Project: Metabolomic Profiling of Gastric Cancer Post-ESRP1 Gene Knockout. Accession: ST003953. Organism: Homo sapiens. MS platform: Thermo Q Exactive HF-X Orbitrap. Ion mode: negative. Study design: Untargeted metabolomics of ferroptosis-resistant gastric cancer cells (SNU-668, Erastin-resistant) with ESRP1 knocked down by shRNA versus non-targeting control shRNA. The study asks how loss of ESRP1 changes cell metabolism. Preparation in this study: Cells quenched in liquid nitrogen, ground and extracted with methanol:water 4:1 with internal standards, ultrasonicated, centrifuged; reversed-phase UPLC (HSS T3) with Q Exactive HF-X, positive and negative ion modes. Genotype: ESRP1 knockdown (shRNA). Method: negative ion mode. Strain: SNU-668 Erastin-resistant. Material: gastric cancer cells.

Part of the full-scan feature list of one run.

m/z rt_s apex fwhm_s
244.0379 196 1.6e6 4
620.0780 196 1.3e6 3
328.9003 196 1.2e6 7
279.0387 196 1.2e6 11
618.0810 196 9.8e5 3
421.0510 196 9.2e5 3
397.0720 196 7.5e5 3
117.9276 196 7.1e5 91
199.0295 196 5.4e5 4
187.0604 196 4.6e5 3
399.0689 196 4.6e5 3
135.8938 196 4.6e5 22
327.8987 196 4.5e5 6
455.0181 197 3.4e6 5
465.0466 197 2.8e6 4
459.0118 197 1.5e6 4
323.9051 197 1.4e6 5
419.0541 197 1.3e6 4
148.0428 197 1.3e6 4
253.0497 197 5.5e5 4
248.0127 197 4.9e5 4
328.1873 197 3.4e5 3
259.9852 197 3.3e5 5
486.9677 197 3.2e5 4
261.1278 197 3.1e5 3
125.0154 197 3.1e5 3
226.0306 197 1.4e6 4
316.1510 197 5.6e5 8
265.1193 197 4.5e5 4
525.0023 197 4.2e5 4
490.9649 197 3.2e5 4
142.0500 197 1.1e6 5
346.1616 197 7.9e5 8
469.0407 197 4.7e5 4
228.0275 197 4.3e5 4
329.0030 197 3.9e5 9
132.9225 197 3.5e5 14
238.0030 197 3.5e5 5
523.0049 197 3.5e5 4
271.9652 197 3.4e5 5
488.9660 197 3.0e5 3
146.9650 198 1.7e6 21
136.8907 198 1.1e6 21
160.9346 198 5.9e5 13
134.8937 198 3.7e6 22
358.8740 198 2.5e6 9
80.9738 198 1.7e6 11
326.9032 198 1.2e6 8
200.0381 198 7.0e5 3
283.0101 198 3.9e5 5
330.8974 198 3.4e5 8
301.9840 198 3.2e6 14
291.9554 198 1.9e6 17
362.8679 198 1.3e6 9
330.1668 198 9.2e5 3
91.0180 198 6.7e5 1
327.9904 198 4.1e5 8
181.0499 198 1.5e6 4
90.9862 198 7.4e5 4
333.0912 198 4.3e5 3
96.9590 199 3.3e6 3
314.0100 199 1.7e6 12
301.0803 199 6.1e5 4
278.1143 199 5.1e5 6
294.9540 199 4.4e5 17
362.1387 199 3.5e5 3
361.8741 199 3.0e5 10
261.0879 199 1.5e6 4
313.0149 199 8.6e5 10
112.9845 199 2.7e6 2
292.9572 199 3.7e5 15
324.8943 199 3.5e5 7
198.0273 199 1.3e6 3
369.9712 199 5.2e5 14
359.1391 199 4.8e5 5
332.0587 200 1.5e6 3
158.0814 200 9.3e5 5
305.9782 200 7.1e5 11
134.0462 200 5.7e5 4
393.1409 200 4.4e5 3
462.1987 200 4.3e5 3
342.0870 200 4.2e5 3
293.9525 200 2.1e6 17
387.1881 200 8.5e5 5
89.0393 200 4.8e5 2
108.9009 200 3.4e5 14
92.9269 201 2.0e6 9
318.9740 201 4.7e5 14
293.1143 201 3.4e5 3
295.9493 201 9.3e5 16
371.9682 201 3.3e5 16
379.9999 201 3.1e5 8
392.1487 201 6.9e5 2
320.9712 201 3.8e5 12
203.0042 202 3.7e5 16
80.9738 202 1.9e6 4
374.1564 202 8.8e5 5
92.9269 202 2.1e6 2
261.1374 202 2.0e6 12
96.9685 202 1.8e6 5
96.9590 203 3.0e6 4
94.9240 203 1.5e6 27
291.0985 203 3.0e5 2
263.1345 204 6.9e5 10
288.1564 204 4.6e5 14
366.1302 204 4.4e5 3
262.1408 204 3.2e5 11
92.9269 204 2.2e6 2
119.9459 204 1.2e6 3
192.9753 204 4.0e5 15
316.1510 205 5.9e5 4
271.1663 205 8.6e5 22
102.9557 205 1.6e6 16
213.8887 206 4.0e5 17
96.9590 206 2.8e6 3
80.9738 206 2.0e6 5
229.1554 206 1.1e6 3
89.0388 206 4.4e5 6
360.1773 206 4.0e5 7
92.9269 207 2.1e6 2
167.8333 207 5.0e5 25
297.0660 207 3.3e5 3
407.9324 207 2.9e5 13
197.9018 207 4.0e5 63
165.8365 207 1.5e6 152
111.0189 207 1.4e6 10
388.1722 207 1.2e6 3
130.9826 207 1.1e6 12
174.9554 207 9.8e5 89
267.0809 207 3.5e5 4
92.9269 208 2.1e6 1
92.9269 208 2.3e6 3
207.9307 208 5.0e5 39
410.1559 209 4.6e5 3
102.9557 209 1.7e6 8
80.9738 210 2.0e6 3
120.9538 210 8.7e5 11
984.9922 210 3.6e5 9
401.2034 210 4.6e5 4
414.1986 211 3.8e5 2
350.1354 211 3.4e5 5
784.1491 212 1.3e6 4
82.9708 212 9.0e5 20
259.1298 212 4.3e5 4
92.9269 212 2.2e6 2
96.9685 212 1.5e6 3
129.0547 212 1.5e6 6
111.0189 212 1.3e6 3
985.4938 212 3.4e5 7
220.0644 213 1.5e6 4
284.1614 213 3.2e5 4
213.0222 213 3.7e5 5
130.9826 214 1.1e6 3
277.1225 214 1.3e6 3
313.0993 214 1.0e6 3
315.0961 214 4.0e5 3
80.9738 214 2.2e6 3
342.1666 214 4.4e5 4
89.0389 214 4.0e5 4
110.9250 214 1.0e6 13
322.1406 214 2.9e5 3
120.9538 215 1.0e6 6
130.9827 215 1.3e6 9
89.0081 215 3.4e5 1
380.1459 215 3.4e5 5
202.0538 216 4.6e5 3
102.9557 216 1.8e6 3
638.3510 216 3.4e5 6
431.2141 216 4.7e5 2
225.8969 216 4.0e5 57
92.9269 217 2.7e6 6
234.0768 217 3.1e5 3
96.9590 217 3.0e6 4
80.9738 217 2.0e6 2
102.9557 217 1.9e6 2
111.0189 217 1.4e6 10
112.9846 218 3.6e6 20
618.2077 218 1.2e6 3
110.9250 219 1.2e6 3
80.9738 219 2.2e6 3
96.9590 220 2.6e6 3
178.0503 220 3.5e5 4
102.9558 220 1.9e6 4
82.9708 220 9.9e5 7
252.0876 220 8.9e5 3
260.1039 220 3.6e5 4
164.9265 220 7.7e5 115
293.1143 220 3.1e5 3
80.9738 221 2.4e6 1
401.2036 221 4.3e5 3
120.9538 221 1.1e6 5
110.9250 221 1.3e6 4
243.1711 221 3.1e5 3
356.1824 222 7.0e5 3
170.0815 222 3.7e5 4
122.8931 222 7.2e5 29
108.9009 222 5.2e5 19
80.9738 222 2.3e6 1
110.9250 223 1.3e6 1
96.9590 224 2.5e6 2
